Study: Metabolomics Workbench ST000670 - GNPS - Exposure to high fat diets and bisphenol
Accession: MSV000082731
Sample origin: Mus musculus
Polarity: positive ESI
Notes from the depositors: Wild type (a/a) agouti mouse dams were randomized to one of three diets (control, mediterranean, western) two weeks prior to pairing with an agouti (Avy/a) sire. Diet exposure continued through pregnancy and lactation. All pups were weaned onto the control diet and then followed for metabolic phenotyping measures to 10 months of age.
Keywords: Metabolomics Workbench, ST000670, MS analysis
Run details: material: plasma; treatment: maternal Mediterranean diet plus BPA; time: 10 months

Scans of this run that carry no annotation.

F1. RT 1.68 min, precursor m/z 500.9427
Strong, over 20%:
104.1079, 184.0732, 185.0753, 186.0764, 187.0840, 188.0808, 317.2824, 442.2730, 482.3371, 483.3488
Medium, 5 to 20%:
124.9988, 127.0041, 186.0924, 313.2703, 444.2686, 454.0526, 484.3675, 498.3351
Weak, up to 5%:
178.0278, 189.0865

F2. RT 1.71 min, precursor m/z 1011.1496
Strong, over 20%:
517.3685, 1011.1473
Medium, 5 to 20%:
496.3388, 926.5150, 991.6796, 992.6747
Weak, up to 5%:
510.3541, 517.3105, 534.2939, 763.4832, 927.5176

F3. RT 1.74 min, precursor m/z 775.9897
Strong, over 20%:
339.2888, 480.3071
Medium, 5 to 20%:
104.1072, 468.3908, 478.3226, 496.3408, 522.3555, 775.9824
Weak, up to 5%:
462.2942, 534.2872

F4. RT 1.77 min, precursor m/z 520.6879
Strong, over 20%:
184.0727, 473.3441
Medium, 5 to 20%:
104.1071, 461.2519, 485.2587, 496.3362, 502.3278, 518.3212

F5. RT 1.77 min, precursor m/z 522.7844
Strong, over 20%:
184.0733, 504.3449
Medium, 5 to 20%:
104.1081, 125.0000, 185.0759, 505.3476
Weak, up to 5%:
86.0979, 339.2894

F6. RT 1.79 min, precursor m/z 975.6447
Strong, over 20%:
522.3537, 790.5863, 975.6388
Medium, 5 to 20%:
496.3386, 591.3571, 746.5612

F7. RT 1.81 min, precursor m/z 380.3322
Strong, over 20%:
195.1224, 363.3109, 380.3357
Medium, 5 to 20%:
89.0596, 133.0856, 177.1120

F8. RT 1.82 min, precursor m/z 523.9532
Strong, over 20%:
104.1076, 184.0734, 185.0763, 506.3507
Medium, 5 to 20%:
105.1107, 124.9996, 186.0773, 429.3175, 505.3477

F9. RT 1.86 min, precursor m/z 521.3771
Strong, over 20%:
184.0731, 510.3544
Medium, 5 to 20%:
492.3418, 504.3447

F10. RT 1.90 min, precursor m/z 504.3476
Strong, over 20%:
339.2890, 445.2676, 480.3073, 480.3413, 504.3410
Medium, 5 to 20%:
462.2974
Weak, up to 5%:
184.0713, 308.2938, 419.2567, 480.3754

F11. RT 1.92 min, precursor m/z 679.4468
Strong, over 20%:
658.5073, 679.4368
Medium, 5 to 20%:
459.2781
Weak, up to 5%:
619.1811

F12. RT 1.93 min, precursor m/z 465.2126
Strong, over 20%:
220.1241, 235.1473, 237.1623, 331.1457
Medium, 5 to 20%:
119.0844, 131.0853, 195.0445, 197.0726, 222.1402, 223.1477, 225.0653, 259.0109, 281.1128, 313.1345
Weak, up to 5%:
213.0524

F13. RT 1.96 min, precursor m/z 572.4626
Strong, over 20%:
184.0729, 371.2272, 570.4572, 572.4624
Medium, 5 to 20%:
133.0859, 372.2311, 373.2329, 511.2789, 554.3548, 555.4370, 570.3525
Weak, up to 5%:
177.1115, 513.2839, 553.4285

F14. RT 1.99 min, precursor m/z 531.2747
Strong, over 20%:
327.2013, 526.4294
Medium, 5 to 20%:
509.4034, 531.2735

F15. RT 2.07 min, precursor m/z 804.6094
Strong, over 20%:
510.3548, 804.6017
Medium, 5 to 20%:
487.3588, 591.3582
Weak, up to 5%:
133.0852, 177.1121, 184.0726, 492.3436, 568.3343, 568.4094, 787.5717

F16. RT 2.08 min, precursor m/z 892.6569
Strong, over 20%:
804.6006, 892.6562
Medium, 5 to 20%:
510.3542, 591.3599, 679.4104

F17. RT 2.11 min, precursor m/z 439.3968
Strong, over 20%:
133.0858, 239.1488, 240.1519, 422.3551
Medium, 5 to 20%:
89.0606, 134.0897, 177.1122, 335.2948, 352.3215

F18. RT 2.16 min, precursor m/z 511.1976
Strong, over 20%:
184.0736, 455.1368, 508.3770, 511.1996
Medium, 5 to 20%:
185.0764, 321.0302, 377.0919, 378.0975, 379.0998, 435.1569, 489.2152, 491.2234, 493.3451
Weak, up to 5%:
104.1078, 433.1555

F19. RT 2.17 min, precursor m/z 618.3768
Strong, over 20%:
88.1132, 553.2573, 569.2311, 618.3782
Weak, up to 5%:
531.2742

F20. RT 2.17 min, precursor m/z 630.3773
Strong, over 20%:
569.2306, 618.3784, 630.3782
Medium, 5 to 20%:
531.2695, 553.2546, 618.1868
Weak, up to 5%:
119.0875

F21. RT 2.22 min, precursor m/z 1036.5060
Strong, over 20%:
531.2735, 548.2992, 760.5767, 1036.5098
Medium, 5 to 20%:
397.2001, 547.3325, 716.5507
Weak, up to 5%:
119.0853, 546.3564

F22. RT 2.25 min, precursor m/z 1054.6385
Strong, over 20%:
524.3714, 554.2593
Medium, 5 to 20%:
184.0726, 1054.6379

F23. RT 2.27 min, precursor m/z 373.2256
Strong, over 20%:
246.2302, 264.2403, 338.2783, 355.2824, 356.2914
Medium, 5 to 20%:
109.1031, 135.1142, 245.2303, 246.2392, 263.2356, 313.2033, 331.2151, 337.2756, 371.2540
Weak, up to 5%:
95.0860, 121.1007, 123.1150, 148.1206, 355.2162

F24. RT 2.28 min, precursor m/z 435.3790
Strong, over 20%:
246.2296, 264.2425, 331.2122, 338.2770, 355.2825, 356.2859, 373.2656, 373.3177, 435.3751
Medium, 5 to 20%:
59.0608, 147.0229, 175.1449, 176.1604, 183.0402, 229.0078, 245.2392, 263.2366, 263.2526, 313.1899, 313.2072, 355.2471, 371.2537, 373.2240, 373.2990
Weak, up to 5%:
354.1533, 356.3085

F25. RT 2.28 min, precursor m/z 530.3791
Strong, over 20%:
471.3051, 530.3790
Medium, 5 to 20%:
274.2735, 341.3058
Weak, up to 5%:
131.0072, 264.2416, 338.2804, 347.3143, 355.2794, 356.2917, 435.3813, 474.2118, 528.6707

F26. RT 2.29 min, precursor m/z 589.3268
Strong, over 20%:
576.3325, 589.3264
Medium, 5 to 20%:
59.0626, 531.2747, 562.3253
Weak, up to 5%:
119.0857, 263.1264, 307.1191, 341.3094, 397.2006, 411.1807, 487.2760, 503.2537, 546.3510, 562.3564, 587.4497, 587.5201

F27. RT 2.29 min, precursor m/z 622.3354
Strong, over 20%:
589.3258, 589.4290, 622.3367
Medium, 5 to 20%:
503.2446, 531.2765, 546.3456, 562.3253, 576.3312

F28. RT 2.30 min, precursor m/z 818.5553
Strong, over 20%:
617.1793, 672.5264, 677.4777, 818.5584
Medium, 5 to 20%:
459.2808, 616.1765, 672.4267
Weak, up to 5%:
562.3173

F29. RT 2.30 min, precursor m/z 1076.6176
Strong, over 20%:
546.3516, 677.4813, 818.5576, 1076.6243
Medium, 5 to 20%:
487.2848, 617.1780, 672.5220
Weak, up to 5%:
562.3234

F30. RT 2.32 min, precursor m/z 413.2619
Strong, over 20%:
383.1990, 383.3290
Medium, 5 to 20%:
333.3055, 350.3286, 353.2432
Weak, up to 5%:
327.1295

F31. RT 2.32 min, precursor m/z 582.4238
Strong, over 20%:
524.3719
Medium, 5 to 20%:
184.0733, 582.4238
Weak, up to 5%:
506.3610

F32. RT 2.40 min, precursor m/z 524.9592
Strong, over 20%:
104.1083, 184.0735, 507.3646
Medium, 5 to 20%:
125.0002, 185.0765, 506.3612
Weak, up to 5%:
86.0981, 341.3054

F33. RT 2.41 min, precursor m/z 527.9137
Strong, over 20%:
184.0731, 185.0768, 526.3770
Medium, 5 to 20%:
186.0776, 508.3640, 509.3700

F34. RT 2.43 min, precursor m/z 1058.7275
Strong, over 20%:
524.3710, 1047.7361, 1048.7394, 1058.7238
Medium, 5 to 20%:
546.3516, 550.3871
Weak, up to 5%:
184.0729, 525.3735

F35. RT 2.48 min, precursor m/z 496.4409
Strong, over 20%:
133.0859, 283.1761, 479.3946
Medium, 5 to 20%:
89.0609, 177.1121, 184.0733

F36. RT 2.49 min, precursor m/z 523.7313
Strong, over 20%:
104.1082, 184.0735, 506.3611
Medium, 5 to 20%:
125.0000, 341.3053
Weak, up to 5%:
86.0979, 447.2862

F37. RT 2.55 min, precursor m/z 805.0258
Strong, over 20%:
487.2789, 546.3528
Medium, 5 to 20%:
341.3048

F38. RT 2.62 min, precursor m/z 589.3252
Strong, over 20%:
219.1742, 583.3858, 589.3271
Medium, 5 to 20%:
59.0624, 583.2472
Weak, up to 5%:
203.1434

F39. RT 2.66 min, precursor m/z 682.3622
Strong, over 20%:
659.2864, 682.3625
Medium, 5 to 20%:
581.2419, 637.3024

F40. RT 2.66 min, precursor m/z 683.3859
Strong, over 20%:
525.1823, 581.2401, 582.2449, 637.3049, 638.3086, 659.2872
Medium, 5 to 20%:
337.0253, 393.0866, 526.1780
Weak, up to 5%:
681.1815
